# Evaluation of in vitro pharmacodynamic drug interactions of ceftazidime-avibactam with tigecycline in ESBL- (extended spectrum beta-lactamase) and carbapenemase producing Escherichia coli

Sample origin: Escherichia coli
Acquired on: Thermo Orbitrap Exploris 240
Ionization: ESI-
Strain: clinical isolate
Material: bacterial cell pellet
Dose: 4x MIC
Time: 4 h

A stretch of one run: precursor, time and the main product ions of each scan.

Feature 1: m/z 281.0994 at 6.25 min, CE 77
Major (> 25 %): 61.988.

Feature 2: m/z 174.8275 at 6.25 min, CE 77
Major (> 25 %): 174.829. Minor (≤ 25 %): 60.474 64.070 67.764 84.649 89.311 104.727 162.604.

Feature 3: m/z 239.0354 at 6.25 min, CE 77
Major (> 25 %): 61.988. Minor (≤ 25 %): 108.756.

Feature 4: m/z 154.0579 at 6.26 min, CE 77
Major (> 25 %): 48.000. Minor (≤ 25 %): 154.058.

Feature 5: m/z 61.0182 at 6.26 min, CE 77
Major (> 25 %): 61.018. Minor (≤ 25 %): 53.046.

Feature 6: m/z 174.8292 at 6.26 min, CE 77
Major (> 25 %): 174.829. Minor (≤ 25 %): 73.026 120.731.

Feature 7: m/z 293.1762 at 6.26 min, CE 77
Major (> 25 %): 220.147 221.155 236.105. Minor (≤ 25 %): 61.988 64.030 71.014 74.924 79.009 120.081 274.879.

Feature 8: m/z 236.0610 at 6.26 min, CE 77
Major (> 25 %): 59.014 154.058. Minor (≤ 25 %): 61.940.

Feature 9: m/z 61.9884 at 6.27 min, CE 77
Major (> 25 %): 61.989. Minor (≤ 25 %): 45.994.

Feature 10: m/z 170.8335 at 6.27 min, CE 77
Major (> 25 %): 170.834. Minor (≤ 25 %): 41.165 67.703 74.403 95.147 132.869 160.514.

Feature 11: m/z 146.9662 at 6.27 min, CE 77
Major (> 25 %): 61.988. Minor (≤ 25 %): 45.994.

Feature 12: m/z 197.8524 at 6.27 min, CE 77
Major (> 25 %): 61.988.

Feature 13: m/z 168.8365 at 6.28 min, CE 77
Major (> 25 %): 168.837. Minor (≤ 25 %): 91.058 132.016 163.086.

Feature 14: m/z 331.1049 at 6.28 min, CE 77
Major (> 25 %): 154.058. Minor (≤ 25 %): 59.130 75.592 85.740 94.137 105.051 111.187 193.994 241.619.

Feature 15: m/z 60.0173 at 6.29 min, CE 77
Major (> 25 %): 60.017.

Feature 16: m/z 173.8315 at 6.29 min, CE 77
Major (> 25 %): 41.103 59.162 61.989 129.947 163.394 173.832.

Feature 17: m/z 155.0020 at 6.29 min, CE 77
Major (> 25 %): 48.999 49.995 52.928. Minor (≤ 25 %): 43.965.

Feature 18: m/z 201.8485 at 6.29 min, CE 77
Major (> 25 %): 59.014 61.988. Minor (≤ 25 %): 60.017 84.916 187.085 201.848.

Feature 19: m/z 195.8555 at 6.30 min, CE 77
Major (> 25 %): 61.988. Minor (≤ 25 %): 195.856.

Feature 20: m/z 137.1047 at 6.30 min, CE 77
Major (> 25 %): 137.105. Minor (≤ 25 %): 47.064 97.054.

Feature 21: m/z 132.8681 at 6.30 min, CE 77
Major (> 25 %): 132.868. Minor (≤ 25 %): 111.242.

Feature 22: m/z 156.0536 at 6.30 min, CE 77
Major (> 25 %): 49.995. Minor (≤ 25 %): 48.000 106.969 156.054.

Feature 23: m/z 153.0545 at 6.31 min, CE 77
Major (> 25 %): 48.000. Minor (≤ 25 %): 46.996.

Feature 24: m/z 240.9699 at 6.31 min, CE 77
Major (> 25 %): 59.014. Minor (≤ 25 %): 79.317 81.192 120.073.

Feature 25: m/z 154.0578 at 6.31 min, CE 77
Major (> 25 %): 48.000. Minor (≤ 25 %): 154.058.

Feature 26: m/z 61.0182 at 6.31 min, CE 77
Major (> 25 %): 61.018.

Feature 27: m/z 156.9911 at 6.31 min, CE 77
Major (> 25 %): 59.014. Minor (≤ 25 %): 48.937 108.660.

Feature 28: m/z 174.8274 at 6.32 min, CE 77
Major (> 25 %): 174.829. Minor (≤ 25 %): 43.253 67.568 74.682 124.549 160.744.

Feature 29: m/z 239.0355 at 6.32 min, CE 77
Major (> 25 %): 61.988. Minor (≤ 25 %): 57.083 69.940 212.247.

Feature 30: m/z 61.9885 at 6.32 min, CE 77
Major (> 25 %): 61.988. Minor (≤ 25 %): 45.994.

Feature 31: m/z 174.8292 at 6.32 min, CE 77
Major (> 25 %): 174.829. Minor (≤ 25 %): 40.814 45.884 53.958 57.600 70.778 79.286 95.568 128.483 139.422.

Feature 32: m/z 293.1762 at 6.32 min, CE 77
Major (> 25 %): 220.147 221.155 236.106. Minor (≤ 25 %): 61.989 71.014 193.162 195.811.

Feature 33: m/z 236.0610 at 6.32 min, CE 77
Major (> 25 %): 59.014 154.058. Minor (≤ 25 %): 177.094 178.069.

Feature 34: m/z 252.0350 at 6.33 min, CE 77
Major (> 25 %): 103.291 154.058 189.253.

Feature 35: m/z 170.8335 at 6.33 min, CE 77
Major (> 25 %): 170.834. Minor (≤ 25 %): 54.089 72.481 80.433 100.438 142.298.

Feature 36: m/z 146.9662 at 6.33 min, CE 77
Major (> 25 %): 61.988. Minor (≤ 25 %): 45.994.

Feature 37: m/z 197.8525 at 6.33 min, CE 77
Major (> 25 %): 61.988.

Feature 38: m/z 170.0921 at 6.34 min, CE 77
Major (> 25 %): 72.009 153.066 170.092. Minor (≤ 25 %): 57.903 84.000.

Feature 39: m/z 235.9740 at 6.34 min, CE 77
Major (> 25 %): 59.014 154.058. Minor (≤ 25 %): 89.578 147.559 168.557 175.977 186.650 193.599.

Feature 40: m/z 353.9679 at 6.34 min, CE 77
Major (> 25 %): 88.041 185.930 187.928 207.959 280.016.

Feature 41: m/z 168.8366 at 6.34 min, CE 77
Major (> 25 %): 168.837. Minor (≤ 25 %): 110.088 119.904 127.113 141.018.

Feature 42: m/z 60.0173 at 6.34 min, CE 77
Major (> 25 %): 60.017.

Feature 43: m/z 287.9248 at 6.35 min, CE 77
Major (> 25 %): 154.058 251.949. Minor (≤ 25 %): 59.014 271.277.

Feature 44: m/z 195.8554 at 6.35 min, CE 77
Major (> 25 %): 61.988. Minor (≤ 25 %): 195.856.

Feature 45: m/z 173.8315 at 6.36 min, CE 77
Major (> 25 %): 41.037 47.828 66.164 140.514 142.246 173.832.

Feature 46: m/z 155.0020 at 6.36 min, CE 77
Major (> 25 %): 40.302 41.165 46.253 47.770 48.999 51.772 94.885 131.329.

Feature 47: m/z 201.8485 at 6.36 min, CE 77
Major (> 25 %): 59.014 61.989. Minor (≤ 25 %): 55.069 60.017 114.928 126.125 149.003 158.038 201.849.

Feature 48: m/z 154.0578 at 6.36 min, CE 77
Major (> 25 %): 48.000. Minor (≤ 25 %): 154.058.

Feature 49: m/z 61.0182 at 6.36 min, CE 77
Major (> 25 %): 61.018.

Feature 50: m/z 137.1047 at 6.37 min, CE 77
Major (> 25 %): 137.105. Minor (≤ 25 %): 85.913.

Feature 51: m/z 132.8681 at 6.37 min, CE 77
Major (> 25 %): 132.868. Minor (≤ 25 %): 43.728 50.198 62.636 73.107 98.960 122.220.

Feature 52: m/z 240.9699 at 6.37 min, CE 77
Major (> 25 %): 59.014. Minor (≤ 25 %): 80.622 144.205 146.436 161.227.

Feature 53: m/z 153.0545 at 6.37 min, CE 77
Major (> 25 %): 48.000. Minor (≤ 25 %): 46.996 83.691 90.893 110.304.

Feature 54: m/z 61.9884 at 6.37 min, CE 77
Major (> 25 %): 61.988. Minor (≤ 25 %): 45.994.

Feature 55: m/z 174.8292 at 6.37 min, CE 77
Major (> 25 %): 174.829. Minor (≤ 25 %): 63.094 87.999 163.131.

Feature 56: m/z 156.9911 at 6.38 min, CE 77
Major (> 25 %): 59.014. Minor (≤ 25 %): 47.054 57.083 113.052.

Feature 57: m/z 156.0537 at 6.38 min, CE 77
Major (> 25 %): 49.995. Minor (≤ 25 %): 48.000 120.912.

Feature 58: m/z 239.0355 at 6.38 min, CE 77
Major (> 25 %): 61.989. Minor (≤ 25 %): 97.874 119.719 124.321 154.296.

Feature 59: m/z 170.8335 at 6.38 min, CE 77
Major (> 25 %): 170.834. Minor (≤ 25 %): 130.026.

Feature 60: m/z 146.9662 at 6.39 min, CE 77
Major (> 25 %): 61.989.

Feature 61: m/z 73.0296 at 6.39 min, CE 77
Major (> 25 %): 73.030. Minor (≤ 25 %): 49.012.

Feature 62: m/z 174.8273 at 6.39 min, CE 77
Major (> 25 %): 174.829. Minor (≤ 25 %): 59.014 80.973 134.928.

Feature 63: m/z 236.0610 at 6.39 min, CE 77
Major (> 25 %): 59.014 154.058. Minor (≤ 25 %): 53.344 64.810 92.141 115.328 130.687.

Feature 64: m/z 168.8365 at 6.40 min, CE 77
Major (> 25 %): 168.837. Minor (≤ 25 %): 54.078 68.924 155.113.

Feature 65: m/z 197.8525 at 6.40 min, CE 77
Major (> 25 %): 61.988. Minor (≤ 25 %): 45.994.

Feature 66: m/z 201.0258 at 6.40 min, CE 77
Major (> 25 %): 59.014. Minor (≤ 25 %): 61.988 157.037 201.026.

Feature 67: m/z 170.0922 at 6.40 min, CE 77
Major (> 25 %): 72.009 153.066 170.093. Minor (≤ 25 %): 51.565 55.585 157.712.

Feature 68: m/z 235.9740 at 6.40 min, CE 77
Major (> 25 %): 59.014. Minor (≤ 25 %): 52.979 132.099 154.058.

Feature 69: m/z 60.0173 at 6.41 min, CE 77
Major (> 25 %): 60.017.

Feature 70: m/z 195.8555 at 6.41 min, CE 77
Major (> 25 %): 61.988.

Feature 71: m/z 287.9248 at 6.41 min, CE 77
Major (> 25 %): 51.396 53.126 91.664 117.635 154.059 161.774 251.948.

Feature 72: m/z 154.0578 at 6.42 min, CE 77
Major (> 25 %): 48.000. Minor (≤ 25 %): 154.058.

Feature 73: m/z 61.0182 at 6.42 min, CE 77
Major (> 25 %): 61.018.

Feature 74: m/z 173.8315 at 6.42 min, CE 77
Major (> 25 %): 81.970 82.555 112.535 173.832. Minor (≤ 25 %): 92.645.
